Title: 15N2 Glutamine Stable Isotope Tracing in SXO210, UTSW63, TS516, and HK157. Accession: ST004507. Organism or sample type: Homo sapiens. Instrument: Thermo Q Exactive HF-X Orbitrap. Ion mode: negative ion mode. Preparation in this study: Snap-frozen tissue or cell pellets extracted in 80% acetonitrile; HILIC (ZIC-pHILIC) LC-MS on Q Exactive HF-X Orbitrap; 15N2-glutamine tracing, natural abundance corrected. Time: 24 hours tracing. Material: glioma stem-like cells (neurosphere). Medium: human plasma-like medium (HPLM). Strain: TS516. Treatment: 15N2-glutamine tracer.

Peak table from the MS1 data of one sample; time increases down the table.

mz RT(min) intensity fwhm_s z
116.905 11.56 6.9e4 33 -
141.013 11.56 4.5e4 90 -
141.020 11.56 3.9e4 9 -
72.009 11.56 3.9e4 22 -
234.015 11.56 3.7e4 29 -
580.023 11.60 1.6e5 11 1
194.956 11.60 7.7e4 15 -
402.994 11.60 7.2e4 11 -
403.991 11.60 4.5e4 12 -
601.009 11.62 7.2e4 12 -
119.011 11.62 3.8e4 7 -
579.027 11.64 3.7e5 12 -
289.508 11.64 5.4e4 8 -
622.991 11.64 5.0e4 11 -
616.983 11.64 4.6e4 9 -
297.153 11.64 3.6e4 59 -
76.970 11.66 1.4e5 46 -
638.965 11.66 4.6e4 12 -
289.009 11.68 6.8e4 12 -
89.014 11.68 5.4e4 15 -
96.977 11.68 4.4e4 8 -
602.006 11.68 3.6e4 7 -
116.025 11.70 1.7e5 14 -
178.972 11.70 8.9e4 69 -
194.900 11.70 4.8e4 40 -
127.001 11.70 3.7e4 107 -
368.976 11.70 3.7e4 8 -
203.021 11.72 2.5e5 98 -
194.908 11.72 1.3e5 12 -
338.988 11.72 1.2e5 11 -
328.984 11.72 9.1e4 137 -
159.031 11.72 5.0e4 23 -
169.031 11.72 4.8e4 8 -
137.003 11.76 5.5e5 16 -
155.947 11.76 5.9e4 96 -
140.985 11.76 5.2e4 29 -
156.994 11.76 4.0e4 36 -
101.042 11.76 3.8e4 101 -
141.020 11.78 3.7e4 7 -
172.915 11.78 3.6e4 172 -
131.082 11.80 1.0e5 20 -
213.085 11.83 6.9e4 19 -
224.849 11.83 4.2e4 13 -
137.003 11.87 6.1e5 9 -
116.951 11.87 9.3e4 13 -
270.101 11.89 1.7e5 376 -
485.198 11.89 1.5e5 23 -
194.901 11.91 5.4e4 28 -
99.006 11.93 5.4e5 13 -
194.909 11.93 1.7e5 6 -
146.966 11.95 4.2e4 30 -
143.991 11.97 4.9e4 33 -
263.012 11.99 5.7e4 69 -
486.202 11.99 4.1e4 19 -
146.046 11.99 4.0e4 53 -
169.029 12.01 5.0e4 35 -
176.895 12.03 6.9e4 18 -
119.037 12.03 4.9e4 27 -
428.837 12.03 4.5e4 41 -
352.857 12.05 4.0e4 41 -
224.847 12.07 7.2e4 14 -
119.010 12.07 4.8e4 7 -
280.957 12.09 4.7e4 49 -
116.921 12.09 3.6e4 30 -
194.900 12.13 7.7e4 18 -
119.059 12.13 5.8e4 26 -
141.020 12.13 3.6e4 8 -
141.047 12.15 5.0e4 35 -
109.040 12.15 4.3e4 68 -
262.955 12.19 2.1e5 241 -
316.890 12.19 6.9e4 34 -
220.913 12.19 5.8e4 27 -
426.961 12.19 3.8e4 34 -
136.891 12.21 1.6e5 28 -
115.920 12.21 5.4e4 36 -
366.986 12.21 5.3e4 76 -
494.865 12.21 4.4e4 62 -
194.856 12.22 1.6e5 19 -
176.895 12.22 1.1e5 16 -
195.910 12.22 7.5e4 29 -
132.982 12.22 4.7e4 12 -
114.934 12.24 6.8e5 16 -
118.927 12.24 3.5e5 32 -
135.894 12.24 7.7e4 14 -
138.910 12.24 6.5e4 27 -
236.887 12.24 6.4e4 18 -
119.031 12.24 5.3e4 26 -
178.903 12.24 4.5e4 105 -
193.911 12.24 3.6e4 35 -
141.013 12.24 3.6e4 114 -
134.894 12.26 6.0e5 22 -
294.831 12.26 5.4e4 12 -
196.902 12.28 2.8e5 39 -
99.926 12.28 1.7e5 28 -
274.880 12.28 1.6e5 33 -
216.853 12.28 1.2e5 14 -
224.849 12.28 7.2e4 20 -
192.911 12.30 7.0e5 32 -
273.883 12.30 4.9e5 35 1
350.860 12.30 3.0e5 39 1
278.981 12.30 1.7e5 34 -
270.888 12.30 1.4e5 34 -
116.935 12.30 6.2e4 12 -
196.904 12.32 1.6e5 28 -
201.025 12.38 1.6e5 247 -
176.895 12.38 7.5e4 11 -
86.025 12.40 5.0e4 12 -
119.059 12.42 4.5e4 15 -
141.020 12.42 3.6e4 13 -
113.035 12.42 3.6e4 14 -
72.993 12.44 1.5e5 131 -
275.880 12.44 3.8e4 37 -
116.931 12.46 7.3e4 14 -
112.937 12.46 6.0e4 9 -
127.999 12.46 3.9e4 33 -
76.970 12.54 1.2e5 14 -
176.010 12.58 2.5e5 99 -
155.038 12.58 4.1e4 30 -
141.020 12.58 3.6e4 19 -
136.015 12.59 6.8e5 137 -
141.048 12.59 4.7e4 75 -
101.079 12.59 3.7e4 57 -
156.991 12.61 6.3e5 8 1
588.817 12.61 4.2e4 80 -
292.945 12.61 3.9e4 23 -
169.030 12.63 5.3e4 32 -
204.024 12.63 3.6e4 16 -
140.985 12.71 5.4e4 27 -
96.977 12.71 3.9e4 18 -
194.908 12.73 1.7e5 21 -
194.957 12.75 7.1e4 16 -
116.952 12.75 5.9e4 16 -
141.048 12.75 4.3e4 16 -
204.005 12.79 3.9e5 15 1
160.015 12.79 2.8e5 18 1
224.848 12.79 6.4e4 26 -
194.911 12.79 3.6e4 20 -
432.898 12.79 3.6e4 34 -
386.008 12.81 6.8e4 9 -
440.008 12.81 6.6e4 8 -
117.009 12.81 6.5e4 14 -
216.051 12.81 5.7e4 11 -
461.990 12.81 4.0e4 8 -
417.956 12.81 3.6e4 12 -
146.046 12.81 3.6e4 86 -
240.051 12.83 4.8e5 9 1
342.044 12.83 4.7e5 11 1
321.059 12.83 4.2e5 9 1
303.048 12.83 2.5e5 8 1
358.018 12.83 2.3e5 9 -
343.994 12.83 1.5e5 49 -
380.000 12.83 1.3e5 12 -
343.041 12.83 1.1e5 11 -
241.048 12.83 9.1e4 11 -
284.041 12.83 7.5e4 12 -
483.985 12.83 5.2e4 9 -
359.015 12.83 4.1e4 9 -
477.964 12.83 3.8e4 9 -
110.024 12.85 3.4e5 11 -
388.891 12.85 2.7e5 179 -
111.009 12.85 1.8e5 15 -
364.026 12.85 1.6e5 9 1
401.982 12.85 9.5e4 11 -
159.527 12.85 8.9e4 9 -
196.061 12.85 6.9e4 9 -
116.983 12.85 5.8e4 18 -
111.021 12.85 5.3e4 8 -
408.899 12.87 1.8e5 122 -
194.900 12.87 5.8e4 21 -
294.993 12.87 5.7e4 14 -
361.007 12.87 4.4e4 44 -
319.063 12.87 3.8e4 8 -
135.045 12.87 3.6e4 81 -
76.970 12.89 1.4e5 36 -
484.879 12.89 7.4e4 13 -
227.912 12.89 5.3e4 39 -
325.161 12.91 4.9e4 11 -
203.056 12.91 4.2e4 27 -
227.101 12.96 1.5e5 21 -
211.939 12.96 6.6e4 30 -
168.987 12.96 5.2e4 6 -
145.098 12.98 4.4e5 21 1
110.940 12.98 1.6e5 35 -
96.977 12.98 4.4e4 54 -
99.020 12.98 3.7e4 47 -
136.943 13.00 2.1e5 41 -
288.909 13.04 4.9e4 112 -
140.986 13.06 4.3e4 11 -
116.905 13.06 4.2e4 12 -
119.011 13.06 4.0e4 15 -
400.924 13.06 3.7e4 36 -
142.929 13.08 1.3e5 37 -
73.041 13.08 3.6e4 42 -
588.817 13.12 4.6e4 20 -
160.999 13.12 3.7e4 22 -
408.891 13.20 4.8e4 22 -
412.862 13.22 6.1e4 93 -
116.952 13.22 4.3e4 42 -
194.956 13.22 4.3e4 71 -
432.898 13.22 3.9e4 91 -
